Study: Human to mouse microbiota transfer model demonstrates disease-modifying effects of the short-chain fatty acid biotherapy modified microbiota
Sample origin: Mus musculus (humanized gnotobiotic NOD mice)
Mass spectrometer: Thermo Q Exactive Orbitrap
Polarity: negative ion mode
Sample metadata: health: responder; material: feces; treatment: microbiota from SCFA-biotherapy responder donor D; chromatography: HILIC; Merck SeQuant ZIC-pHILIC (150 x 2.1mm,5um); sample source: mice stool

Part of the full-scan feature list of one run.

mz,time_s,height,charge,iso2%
167.0018,643,1.4e6,-,-
114.0559,643,1.1e6,-,-
332.1218,643,1.1e6,-,-
237.0615,643,1.0e6,-,-
530.1508,644,1.5e6,-,-
136.0399,644,5.5e5,-,-
206.0135,644,1.8e6,-,-
151.0398,644,1.3e6,-,-
303.0718,644,1.2e6,-,-
579.1465,644,1.1e6,-,-
239.0229,644,7.4e5,-,-
169.0174,644,5.1e5,-,-
174.0405,644,4.6e5,-,-
215.0827,645,2.6e6,-,-
595.1296,645,1.5e6,-,-
155.0097,645,1.4e6,-,-
165.0657,645,1.2e6,-,-
111.0198,645,1.1e6,-,-
346.1616,645,6.8e5,-,-
94.0296,645,6.3e5,-,-
322.0932,645,5.1e5,-,-
339.0928,646,2.9e6,-,-
438.1037,646,1.7e6,-,-
297.0615,646,1.4e6,-,-
194.0568,646,1.3e6,-,-
287.0959,646,1.1e6,-,-
389.1561,646,9.3e5,-,-
96.9596,646,6.1e5,-,-
250.0928,646,5.6e5,-,-
362.0620,646,4.8e5,-,-
276.1096,646,3.9e5,-,-
142.5427,647,1.6e6,-,-
432.0598,647,1.2e6,-,-
327.1194,647,1.2e6,-,-
224.0927,647,1.1e6,-,-
238.0718,647,1.1e6,-,-
134.0608,647,9.0e5,-,-
260.1137,647,8.4e5,-,-
180.0665,647,8.2e5,-,-
157.0616,647,7.4e5,-,-
463.0875,647,7.0e5,-,-
298.1048,647,6.6e5,-,-
259.0456,647,6.5e5,-,-
279.1091,647,5.1e5,-,-
252.0875,647,4.2e5,-,-
145.0505,648,1.3e6,-,-
144.0452,648,1.1e6,-,-
131.0348,648,8.2e5,-,-
123.0557,648,6.6e5,-,-
428.1186,648,6.5e5,-,-
256.2363,648,5.2e5,-,-
132.0451,648,5.1e5,-,-
230.1030,648,4.7e5,-,-
341.0870,648,4.6e5,-,-
188.0352,649,2.9e6,-,-
229.0185,649,2.3e6,-,-
205.0351,649,1.4e6,-,-
481.1459,649,7.9e5,-,-
258.0613,649,7.2e5,-,-
222.0079,649,7.1e5,-,-
162.0630,649,5.9e5,-,-
197.0564,649,5.5e5,-,-
113.0354,649,5.0e5,-,-
247.0444,649,4.8e5,-,-
269.0421,650,3.1e6,-,-
187.0611,650,1.3e6,-,-
293.1140,650,8.9e5,-,-
169.0504,650,7.2e5,-,-
495.1240,650,6.9e5,-,-
248.0776,650,5.9e5,-,-
328.1515,650,5.0e5,-,-
262.0033,650,4.8e5,-,-
292.1404,650,4.7e5,-,-
92.0655,650,4.6e5,-,-
282.0289,651,3.1e6,-,-
435.0798,651,2.3e6,1,-
535.1520,651,2.3e6,1,-
496.1075,651,1.9e6,-,-
229.0297,651,1.7e6,-,-
433.0883,651,1.6e6,-,-
246.0520,651,1.2e6,-,-
398.0542,651,1.1e6,-,-
171.1025,651,8.9e5,-,-
268.0200,652,1.5e6,-,-
473.1422,652,1.5e6,-,-
179.0020,652,6.0e5,-,-
392.0983,652,4.9e5,-,-
156.0665,652,3.7e5,-,-
534.1693,653,2.0e6,-,-
288.1088,653,1.2e6,-,-
128.0716,653,1.2e6,-,-
93.0449,653,1.1e6,-,-
334.1042,653,1.0e6,-,-
244.0192,653,9.7e5,-,-
153.0290,653,9.4e5,-,-
329.0477,653,7.8e5,-,-
270.0455,653,6.1e5,-,-
118.0294,653,6.0e5,-,-
398.1083,653,4.6e5,-,-
467.1318,653,4.5e5,-,-
